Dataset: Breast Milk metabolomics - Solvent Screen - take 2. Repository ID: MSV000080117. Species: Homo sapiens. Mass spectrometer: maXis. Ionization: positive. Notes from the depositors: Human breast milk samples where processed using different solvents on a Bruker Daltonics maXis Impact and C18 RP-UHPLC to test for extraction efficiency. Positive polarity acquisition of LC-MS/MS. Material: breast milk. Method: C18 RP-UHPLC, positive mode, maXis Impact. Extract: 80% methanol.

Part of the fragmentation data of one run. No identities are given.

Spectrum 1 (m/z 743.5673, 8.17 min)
ms2 = {743.5669: 100, 379.2761: 7, 479.3187: 6, 405.2838: 6, 385.1892: 5, 415.2164: 5, 337.1792: 4, 404.2791: 4, 733.6673: 4, 205.1985: 3}

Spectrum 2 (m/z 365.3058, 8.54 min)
ms2 = {365.3032: 100, 362.9934: 86, 165.1270: 79, 95.0898: 78, 363.3022: 76, 347.1035: 70, 321.2113: 67, 303.2713: 66, 91.0529: 64, 126.0608: 63}

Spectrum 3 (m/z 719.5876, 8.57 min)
ms2 = {719.5896: 100, 184.0775: 7, 381.3033: 6, 86.0955: 4, 717.6313: 4, 365.3037: 3, 367.1609: 3, 151.1436: 3, 109.1068: 3, 657.5923: 3}

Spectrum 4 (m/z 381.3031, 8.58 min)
ms2 = {381.3026: 100, 338.3534: 21, 111.1199: 16, 169.0177: 11, 195.0727: 11, 174.9922: 11, 327.1663: 11, 170.0246: 10, 153.1200: 10, 315.1429: 10}

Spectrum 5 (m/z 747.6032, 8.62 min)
ms2 = {747.6027: 100, 604.5439: 6, 481.3407: 5, 391.3237: 5, 407.2957: 5, 744.5566: 4, 745.6799: 4, 89.0592: 3, 157.1064: 3, 568.5254: 3}

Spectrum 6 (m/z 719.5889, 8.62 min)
ms2 = {719.5903: 100, 123.0484: 5, 120.9821: 4, 107.0959: 4, 381.3048: 3, 184.0729: 3, 414.7208: 3, 199.1704: 3, 243.2914: 3, 717.5212: 3}

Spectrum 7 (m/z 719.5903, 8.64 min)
ms2 = {719.5901: 100, 184.0749: 15, 576.5179: 13, 381.3049: 10, 104.1052: 10, 88.9824: 8, 102.0907: 8, 348.0287: 7, 243.2884: 7, 365.3434: 7}

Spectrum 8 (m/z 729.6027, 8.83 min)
ms2 = {184.0765: 100, 542.5024: 13, 293.2127: 12, 125.0002: 8, 543.4994: 8, 185.0801: 7, 93.0716: 5, 279.2240: 5, 135.1248: 5, 121.1004: 4}

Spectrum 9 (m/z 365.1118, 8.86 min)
ms2 = {365.1116: 100, 262.2545: 17, 150.0383: 16, 147.1168: 14, 93.0696: 14, 305.1698: 14, 109.1010: 13, 305.1420: 12, 293.2448: 12, 203.0576: 12}

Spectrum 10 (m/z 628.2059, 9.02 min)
ms2 = {355.0756: 100, 223.0687: 45, 225.0516: 32, 299.0641: 32, 359.0339: 27, 285.0146: 27, 356.0774: 17, 281.0585: 16, 357.0736: 16, 224.0702: 16}

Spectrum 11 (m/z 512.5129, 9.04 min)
ms2 = {256.2684: 100, 512.5120: 67, 283.2693: 39, 257.2702: 39, 284.2697: 33, 365.1257: 12, 275.2724: 10, 311.3011: 10, 274.2839: 10, 117.0938: 9}

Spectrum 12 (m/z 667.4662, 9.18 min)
ms2 = {87.0456: 100, 203.1309: 75, 117.0911: 62, 646.9312: 51, 200.1253: 48, 591.3795: 48, 175.1364: 47, 349.2583: 45, 261.1690: 41, 204.1343: 34}

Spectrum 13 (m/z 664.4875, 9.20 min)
ms2 = {87.0460: 100, 203.1324: 27, 233.1791: 25, 261.1815: 21, 175.1375: 21, 200.1285: 20, 145.0931: 15, 399.2454: 15, 117.0910: 14, 157.1242: 13}

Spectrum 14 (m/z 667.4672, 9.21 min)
ms2 = {87.0459: 100, 117.0939: 35, 203.1301: 34, 261.1731: 20, 204.1357: 17, 175.1383: 16, 649.4247: 16, 509.8332: 15, 200.1239: 14, 370.9030: 14}

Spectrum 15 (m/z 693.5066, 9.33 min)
ms2 = {87.0460: 100, 203.1311: 49, 117.0917: 46, 175.1391: 39, 261.1694: 27, 233.1789: 27, 145.0896: 25, 185.1662: 15, 514.4540: 15, 262.1747: 15}

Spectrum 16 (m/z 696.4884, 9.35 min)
ms2 = {87.0464: 100, 117.0940: 34, 203.1313: 32, 233.1808: 28, 261.1727: 22, 475.2979: 22, 99.0833: 20, 649.4332: 19, 184.0814: 18, 115.0791: 18}

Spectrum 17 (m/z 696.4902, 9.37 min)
ms2 = {87.0462: 100, 262.2588: 53, 203.1332: 44, 261.1741: 42, 115.0777: 35, 117.0924: 34, 200.1261: 31, 99.0808: 29, 649.4280: 29, 233.1825: 26}

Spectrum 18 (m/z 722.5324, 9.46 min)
ms2 = {87.0465: 100, 117.0935: 44, 203.1321: 42, 184.0770: 30, 145.0852: 27, 261.1752: 25, 115.0789: 20, 175.1374: 20, 365.1106: 19, 204.1380: 15}

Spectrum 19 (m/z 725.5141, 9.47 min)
ms2 = {203.1319: 100, 87.0470: 90, 184.0754: 83, 117.0935: 63, 145.0913: 43, 475.2933: 33, 533.3418: 31, 542.5005: 31, 349.2631: 30, 99.0815: 28}

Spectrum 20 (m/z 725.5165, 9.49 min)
ms2 = {87.0471: 100, 203.1338: 59, 117.0929: 58, 184.0789: 26, 145.0879: 23, 233.1802: 22, 175.1343: 21, 200.1274: 17, 319.2218: 17, 157.1292: 15}

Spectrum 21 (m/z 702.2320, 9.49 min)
ms2 = {184.0781: 100, 355.0780: 25, 337.2815: 12, 357.0746: 11, 285.0157: 10, 429.0984: 10, 338.2825: 9, 299.0684: 9, 185.0810: 8, 356.0816: 8}

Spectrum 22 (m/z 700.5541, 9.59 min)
ms2 = {184.0792: 100, 365.1158: 29, 185.0839: 24, 337.2849: 24, 698.9758: 12, 698.4712: 11, 338.2842: 8, 514.4702: 8, 503.4055: 7, 91.0570: 7}

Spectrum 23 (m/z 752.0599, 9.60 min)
ms2 = {87.0473: 100, 203.1339: 58, 175.1378: 48, 261.1783: 42, 117.0942: 40, 88.0484: 25, 341.1974: 22, 145.0883: 21, 204.1391: 19, 291.2242: 19}

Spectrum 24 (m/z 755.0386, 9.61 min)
ms2 = {87.0474: 100, 117.0954: 45, 203.1341: 39, 233.1809: 31, 145.0895: 27, 261.1777: 27, 200.1259: 25, 319.2244: 22, 234.1906: 17, 733.5011: 17}

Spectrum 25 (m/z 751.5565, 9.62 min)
ms2 = {87.0463: 100, 203.1320: 100, 117.0939: 86, 233.1808: 45, 261.1732: 42, 175.1357: 38, 145.0898: 33, 533.3457: 23, 115.0774: 23, 319.2177: 20}

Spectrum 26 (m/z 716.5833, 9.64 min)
ms2 = {264.2741: 100, 184.0765: 29, 518.5021: 28, 265.2809: 21, 536.5139: 21, 519.5038: 18, 236.2426: 18, 520.5182: 17, 282.2882: 16, 252.2727: 12}

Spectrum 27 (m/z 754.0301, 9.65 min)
ms2 = {87.0455: 100, 203.1330: 61, 117.0935: 60, 733.5001: 37, 200.1252: 34, 261.1784: 27, 341.2010: 26, 175.1355: 25, 233.1805: 25, 184.0799: 21}

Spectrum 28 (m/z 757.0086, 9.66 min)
ms2 = {757.0071: 100, 87.0453: 45, 203.1319: 42, 200.1260: 32, 184.0758: 28, 649.4299: 22, 204.1322: 21, 533.3454: 17, 365.1160: 16, 617.5289: 15}

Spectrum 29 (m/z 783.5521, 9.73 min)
ms2 = {184.0773: 100, 203.1299: 77, 87.0463: 34, 117.0918: 29, 200.1234: 25, 175.1359: 24, 261.1769: 23, 291.2246: 22, 234.1794: 21, 475.2988: 21}

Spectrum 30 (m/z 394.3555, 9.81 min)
ms2 = {394.3546: 100, 134.0990: 16, 322.2617: 3, 323.2688: 3, 179.0368: 3, 324.2658: 2, 135.1031: 2, 106.0664: 2, 184.0560: 2, 330.8365: 2}
